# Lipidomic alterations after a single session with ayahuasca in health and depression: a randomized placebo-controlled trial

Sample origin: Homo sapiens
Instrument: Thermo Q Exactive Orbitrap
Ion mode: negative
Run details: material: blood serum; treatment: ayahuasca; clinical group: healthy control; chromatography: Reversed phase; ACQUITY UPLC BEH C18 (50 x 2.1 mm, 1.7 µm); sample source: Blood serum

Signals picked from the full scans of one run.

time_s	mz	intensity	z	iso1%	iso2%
97	218.9634	1.1e5	-	-	-
98	209.9690	3.9e5	-	-	-
98	494.8280	8.5e4	-	-	-
99	141.0612	1.6e5	-	-	-
99	140.9739	9.7e4	-	-	-
99	456.8433	7.2e4	-	-	-
100	393.9046	1.3e5	-	-	-
100	512.8385	1.3e5	-	-	-
100	289.9087	7.4e4	-	-	-
101	442.8666	9.7e4	-	-	-
101	270.8986	6.8e4	-	-	-
101	294.9425	6.8e4	-	-	-
102	220.1191	1.2e5	-	-	-
102	141.0117	3.5e5	-	-	-
102	385.9705	1.0e5	-	-	-
102	125.0432	1.0e5	-	-	-
102	172.9500	8.3e4	-	-	-
103	188.8976	1.4e5	-	-	-
103	348.8756	1.1e5	-	-	-
103	129.0194	8.8e4	-	-	-
103	753.1887	8.0e4	-	-	-
103	270.9264	6.9e4	-	-	-
104	434.8613	3.8e5	-	-	-
104	220.9960	1.0e5	-	-	-
104	382.9414	7.2e4	-	-	-
104	192.1397	6.8e4	-	-	-
105	469.8855	1.3e5	1	28	-
105	130.9923	8.9e4	-	-	-
105	346.8786	2.3e5	-	-	-
105	334.8967	1.6e5	-	-	-
105	279.9180	1.0e5	-	-	-
105	125.9002	1.0e5	-	-	-
105	387.2026	7.1e4	-	-	-
106	406.9361	7.1e4	-	-	-
107	364.8892	3.5e5	1	22	47
107	572.8056	1.2e5	-	-	-
108	392.9057	3.1e5	-	-	-
108	146.9720	1.0e5	-	-	-
108	336.8938	7.1e4	-	-	-
108	412.8739	6.6e4	-	-	-
108	315.9272	3.3e5	-	-	-
108	311.9016	3.1e5	-	-	-
108	294.8884	2.1e5	-	-	-
108	373.8976	1.5e5	-	-	-
108	433.2354	1.0e5	-	-	-
108	433.9551	1.0e5	-	-	-
108	293.9456	9.1e4	-	-	-
108	508.8127	8.4e4	-	-	-
108	470.8282	7.0e4	-	-	-
108	274.8795	6.6e4	-	-	-
109	546.2593	1.2e5	1	44	-
109	436.8586	7.8e4	-	-	-
109	442.2655	7.0e4	-	-	-
109	364.9286	7.0e4	-	-	-
109	175.9542	6.7e4	-	-	-
109	236.9923	6.6e4	-	-	-
110	293.8912	2.5e5	-	-	-
110	352.9490	1.1e5	-	-	-
110	190.8947	1.1e5	-	-	-
111	148.9701	2.5e5	-	-	-
111	144.0278	2.3e5	-	-	-
111	248.0800	8.0e4	-	-	-
112	197.9633	2.9e5	-	-	-
113	397.9311	1.1e5	-	-	-
114	478.9339	3.8e5	1	22	-
114	194.9399	2.0e5	-	-	-
114	508.9367	1.3e5	-	-	-
114	358.9948	4.2e5	-	-	-
114	200.9452	4.2e5	-	-	-
114	582.9196	3.6e5	-	-	-
114	181.0094	2.9e5	-	-	-
114	451.2919	2.8e5	-	-	-
114	198.9756	2.7e5	-	-	-
114	194.9886	2.5e5	-	-	-
114	129.9759	2.4e5	-	-	-
114	318.0366	2.4e5	-	-	-
114	282.9757	2.3e5	-	-	-
114	241.1083	2.1e5	-	-	-
114	537.3464	1.9e5	-	-	-
114	446.9544	1.9e5	-	-	-
114	664.9766	1.8e5	-	-	-
114	446.9819	1.7e5	-	-	-
114	401.2181	1.7e5	-	-	-
114	431.2284	1.6e5	-	-	-
114	331.1400	1.6e5	-	-	-
114	329.1605	1.5e5	-	-	-
114	660.8967	1.4e5	-	-	-
114	327.0004	1.3e5	-	-	-
114	333.1551	1.2e5	-	-	-
114	746.9259	1.2e5	-	-	-
114	382.0125	1.1e5	-	-	-
114	528.9851	1.1e5	-	-	-
114	259.1191	1.0e5	-	-	-
114	124.0014	9.8e4	-	-	-
114	199.0525	9.1e4	-	-	-
114	359.2079	8.2e4	-	-	-
114	343.1762	8.2e4	-	-	-
114	315.1811	6.7e4	-	-	-
115	500.9703	4.5e5	1	25	-
115	280.9789	4.3e5	-	-	-
